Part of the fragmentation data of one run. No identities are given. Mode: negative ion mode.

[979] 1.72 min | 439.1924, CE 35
- 96.9597 (999)
- 146.9558 (829)
- 198.1306 (802)
- 277.2272 (748)
- 287.2788 (819)
- 296.9044 (828)
- 357.9691 (909)

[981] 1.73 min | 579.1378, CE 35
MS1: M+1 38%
- 95.9820 (110)
- 121.0287 (187)
- 149.0236 (531)
- 177.8251 (103)
- 238.8244 (121)
- 261.8770 (101)
- 262.0497 (999)
- 269.9232 (96)
- 280.0602 (695)
- 298.0712 (364)
- 412.0807 (148)
- 430.0896 (240)
- 448.0601 (120)
- 516.1736 (178)
- 545.6483 (108)
- 545.6991 (135)
- 579.1412 (325)

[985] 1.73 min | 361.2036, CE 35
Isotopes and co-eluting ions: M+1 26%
- 61.9878 (554)
- 71.9624 (59)
- 75.8790 (66)
- 79.0859 (55)
- 80.9646 (365)
- 83.8780 (69)
- 148.0395 (74)
- 232.8274 (66)
- 257.8336 (62)
- 262.0489 (84)
- 279.2315 (196)
- 280.0603 (278)
- 298.0705 (235)
- 361.2038 (999)

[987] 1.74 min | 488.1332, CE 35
- 100.9330 (36)
- 108.0449 (227)
- 112.9851 (29)
- 115.8632 (22)
- 152.0346 (999)
- 174.0554 (37)
- 192.0658 (195)
- 201.9681 (22)
- 206.0816 (37)
- 252.0658 (34)
- 262.0500 (83)
- 280.0607 (353)
- 296.8961 (21)
- 321.1233 (150)
- 335.1390 (42)
- 340.1181 (27)
- 428.0767 (91)
- 488.1389 (28)

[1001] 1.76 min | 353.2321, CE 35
- 66.0618 (747)
- 96.9593 (927)
- 105.9152 (714)
- 230.8132 (766)
- 286.0141 (999)
- 353.2307 (887)

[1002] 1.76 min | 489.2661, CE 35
- 79.9568 (206)
- 100.9330 (266)
- 108.0448 (377)
- 112.9849 (662)
- 119.9736 (180)
- 152.0345 (999)
- 153.0378 (523)
- 158.9747 (243)
- 192.0661 (196)
- 202.8771 (138)
- 262.0499 (293)
- 278.9299 (151)
- 280.0601 (428)
- 281.0633 (255)
- 383.1606 (149)
- 440.2608 (152)

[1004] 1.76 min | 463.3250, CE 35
- 100.9835 (126)
- 149.0235 (137)
- 168.9885 (265)
- 218.9855 (216)
- 233.2305 (127)
- 263.0531 (272)
- 280.0601 (223)
- 281.0638 (217)
- 282.0536 (141)
- 290.0057 (126)
- 314.7436 (139)
- 327.1450 (124)
- 357.2622 (994)
- 364.9467 (126)
- 375.2733 (398)
- 400.0933 (360)
- 417.3197 (999)
- 418.9717 (405)

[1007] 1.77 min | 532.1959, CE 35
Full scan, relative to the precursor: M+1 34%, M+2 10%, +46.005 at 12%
- 100.9331 (42)
- 124.1072 (44)
- 146.0235 (58)
- 148.0396 (77)
- 236.0703 (46)
- 252.0652 (113)
- 262.0496 (290)
- 263.0340 (45)
- 278.0439 (84)
- 280.0600 (999)
- 290.0447 (86)
- 340.1181 (86)
- 384.0858 (60)
- 394.0701 (189)
- 412.0808 (581)
- 472.1373 (180)
- 486.3249 (49)
- 532.1954 (43)

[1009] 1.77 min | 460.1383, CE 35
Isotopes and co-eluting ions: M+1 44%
- 85.0747 (326)
- 86.9123 (298)
- 87.9755 (296)
- 121.0287 (285)
- 158.9743 (329)
- 160.9734 (290)
- 190.7692 (291)
- 196.1833 (288)
- 231.9794 (302)
- 262.0494 (851)
- 294.8921 (380)
- 310.1057 (491)
- 385.0826 (359)
- 414.1349 (329)
- 460.1391 (999)

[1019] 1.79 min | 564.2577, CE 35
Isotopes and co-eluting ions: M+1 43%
- 139.1216 (42)
- 158.9747 (85)
- 243.8300 (48)
- 252.0653 (51)
- 262.0493 (185)
- 262.0916 (40)
- 265.1468 (58)
- 280.0602 (273)
- 291.0521 (51)
- 297.1515 (60)
- 311.1673 (58)
- 336.2384 (42)
- 362.1753 (45)
- 386.1008 (60)
- 444.1442 (162)
- 444.3068 (45)
- 504.2011 (999)
- 564.2564 (57)

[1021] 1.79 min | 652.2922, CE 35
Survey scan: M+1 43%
- 183.0111 (35)
- 262.0496 (114)
- 263.0530 (25)
- 277.1821 (20)
- 280.0604 (94)
- 311.1670 (999)
- 311.1878 (38)
- 312.1699 (24)
- 322.1064 (25)
- 340.1174 (99)

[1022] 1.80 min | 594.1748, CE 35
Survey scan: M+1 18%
- 105.9806 (244)
- 149.0236 (433)
- 158.9744 (324)
- 262.0494 (953)
- 264.2394 (284)
- 280.0602 (999)
- 297.1523 (389)
- 311.1670 (417)
- 313.1070 (991)
- 429.9319 (297)
- 444.1424 (489)
- 576.1627 (421)
- 594.1749 (305)

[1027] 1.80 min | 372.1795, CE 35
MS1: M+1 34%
- 100.9331 (104)
- 140.0984 (76)
- 141.8816 (76)
- 148.0395 (174)
- 166.9832 (94)
- 167.0550 (77)
- 190.0237 (96)
- 225.0419 (175)
- 241.1866 (90)
- 254.0812 (110)
- 294.1113 (116)
- 312.1227 (145)
- 315.0530 (90)
- 372.1795 (999)

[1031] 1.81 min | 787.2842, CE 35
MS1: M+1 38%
- 97.9718 (58)
- 103.9569 (46)
- 115.0119 (57)
- 122.1050 (61)
- 152.8858 (68)
- 169.9753 (77)
- 196.7997 (91)
- 262.0494 (999)
- 280.0597 (516)
- 311.1672 (425)
- 322.1066 (290)
- 340.1171 (765)
- 379.1551 (193)
- 446.1580 (193)

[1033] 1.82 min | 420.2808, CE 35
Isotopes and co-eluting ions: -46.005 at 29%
- 101.1301 (197)
- 158.9746 (226)
- 207.0854 (193)
- 210.1273 (216)
- 221.2764 (190)
- 314.1102 (448)
- 374.2758 (999)

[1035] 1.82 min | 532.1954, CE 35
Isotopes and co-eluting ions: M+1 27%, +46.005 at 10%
- 100.9329 (51)
- 115.9195 (26)
- 148.0395 (53)
- 158.9747 (41)
- 252.0654 (71)
- 262.0494 (251)
- 263.0337 (37)
- 278.0446 (129)
- 279.2185 (21)
- 280.0600 (999)
- 290.0436 (38)
- 311.1667 (35)
- 312.1697 (43)
- 340.1172 (99)
- 384.0862 (30)
- 394.0706 (107)
- 412.0808 (474)
- 472.1381 (137)

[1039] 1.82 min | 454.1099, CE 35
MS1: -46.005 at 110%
- 68.9952 (107)
- 112.9849 (452)
- 118.9502 (49)
- 148.9440 (44)
- 252.0658 (40)
- 262.0497 (999)
- 280.0600 (143)
- 322.1067 (360)
- 340.1175 (789)
- 358.8372 (39)
- 426.1704 (68)

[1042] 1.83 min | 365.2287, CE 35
- 102.0314 (21)
- 107.9345 (21)
- 183.0111 (57)
- 184.0191 (27)
- 267.2581 (23)
- 297.1514 (999)
- 297.2415 (51)
- 301.0220 (43)

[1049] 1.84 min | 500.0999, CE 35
- 100.9330 (999)
- 115.9200 (580)
- 158.9746 (801)
- 166.1060 (71)
- 217.1125 (70)
- 224.9663 (73)
- 262.0497 (623)
- 322.1068 (266)
- 340.1175 (615)

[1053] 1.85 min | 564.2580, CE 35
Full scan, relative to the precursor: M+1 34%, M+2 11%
- 95.0498 (27)
- 158.9753 (29)
- 222.1238 (30)
- 252.0659 (54)
- 262.0493 (170)
- 265.1462 (51)
- 278.0453 (47)
- 280.0598 (224)
- 291.0526 (66)
- 307.6968 (29)
- 325.1834 (33)
- 332.2162 (29)
- 386.1020 (75)
- 414.4335 (33)
- 444.1427 (195)
- 504.2008 (999)
- 514.9821 (37)
- 564.2566 (66)

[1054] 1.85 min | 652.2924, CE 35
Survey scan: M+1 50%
- 103.1360 (28)
- 139.8894 (30)
- 147.1096 (30)
- 177.8912 (31)
- 201.1644 (27)
- 226.0175 (33)
- 247.8165 (27)
- 262.0497 (198)
- 280.0601 (99)
- 304.2704 (27)
- 311.1671 (999)
- 312.1708 (41)
- 322.1072 (33)
- 325.1824 (48)
- 334.4048 (30)
- 340.1175 (133)
- 528.1169 (30)
- 595.9843 (29)

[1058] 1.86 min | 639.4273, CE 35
- 112.9850 (171)
- 256.8051 (148)
- 258.1979 (154)
- 262.0497 (999)
- 280.0602 (908)
- 297.1514 (356)
- 298.0711 (486)
- 298.1546 (336)
- 311.2202 (266)
- 325.1828 (746)
- 326.1873 (148)
- 340.1178 (361)
- 341.1191 (180)
- 342.1852 (184)
- 514.8699 (154)
- 540.2686 (174)
- 593.3896 (940)
- 639.4291 (433)

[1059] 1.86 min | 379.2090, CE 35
- 146.9603 (45)
- 174.9549 (147)
- 183.0110 (62)
- 311.1670 (999)

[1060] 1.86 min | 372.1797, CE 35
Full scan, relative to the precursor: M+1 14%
- 92.9248 (80)
- 117.0116 (80)
- 119.1446 (73)
- 133.0288 (85)
- 148.0398 (163)
- 184.1872 (78)
- 225.0416 (165)
- 226.0498 (96)
- 229.2845 (89)
- 294.1119 (148)
- 312.1230 (209)
- 354.1696 (183)
- 356.6678 (92)
- 365.4034 (78)
- 372.1801 (999)

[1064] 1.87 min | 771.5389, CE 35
- 86.0264 (98)
- 110.8708 (116)
- 167.2183 (162)
- 190.0790 (227)
- 208.0679 (172)
- 262.0490 (318)
- 293.8056 (231)
- 325.1824 (999)
- 340.1167 (350)
- 504.7160 (196)
- 573.7414 (231)
- 640.7466 (231)

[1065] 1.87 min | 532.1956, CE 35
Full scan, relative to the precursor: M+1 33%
- 100.9329 (82)
- 115.9201 (66)
- 148.0391 (42)
- 158.9747 (55)
- 215.8973 (33)
- 252.0655 (86)
- 262.0497 (248)
- 278.0442 (111)
- 280.0601 (999)
- 290.0450 (42)
- 312.1706 (34)
- 340.1172 (135)
- 344.6964 (26)
- 394.0709 (76)
- 412.0809 (469)
- 472.1385 (68)
- 525.5457 (28)
- 532.1961 (37)

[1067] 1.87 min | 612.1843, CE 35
- 100.9330 (192)
- 115.9200 (146)
- 121.0288 (240)
- 149.0235 (674)
- 158.9743 (271)
- 262.0494 (999)
- 270.8012 (173)
- 280.0603 (504)
- 311.1657 (210)
- 312.1698 (158)
- 430.0898 (434)
- 566.3587 (164)
- 612.1868 (487)

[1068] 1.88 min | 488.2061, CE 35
- 100.9330 (172)
- 112.9850 (419)
- 149.0241 (189)
- 152.0343 (596)
- 192.0655 (141)
- 264.9292 (169)
- 280.0599 (405)
- 331.3069 (167)
- 338.1739 (261)
- 342.6618 (183)
- 372.3969 (163)
- 382.1431 (251)
- 400.1529 (370)
- 428.1485 (999)
- 488.2113 (273)

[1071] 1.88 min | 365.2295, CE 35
- 82.9975 (72)
- 83.0119 (61)
- 157.9269 (65)
- 183.0108 (85)
- 297.1514 (999)
- 297.2417 (363)
- 344.0835 (73)

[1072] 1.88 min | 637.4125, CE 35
- 80.8812 (213)
- 89.9256 (203)
- 90.0901 (220)
- 100.9329 (283)
- 112.9851 (459)
- 141.0052 (246)
- 187.0387 (241)
- 262.0497 (999)
- 263.0512 (220)
- 280.0603 (527)
- 297.1519 (234)
- 304.1642 (240)
- 322.1070 (296)
- 325.1829 (609)
- 333.9137 (282)
- 340.1169 (656)
- 402.9968 (275)
- 637.4100 (632)

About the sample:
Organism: Homo sapiens
Instrument: Obitrap ID-X Tribrid
Material: tibial bone
Method: HILIC, negative ESI, metabolomics
Decomposition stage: Skeletonised
Time: 219 days post-mortem
Clinical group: deceased body donor
Data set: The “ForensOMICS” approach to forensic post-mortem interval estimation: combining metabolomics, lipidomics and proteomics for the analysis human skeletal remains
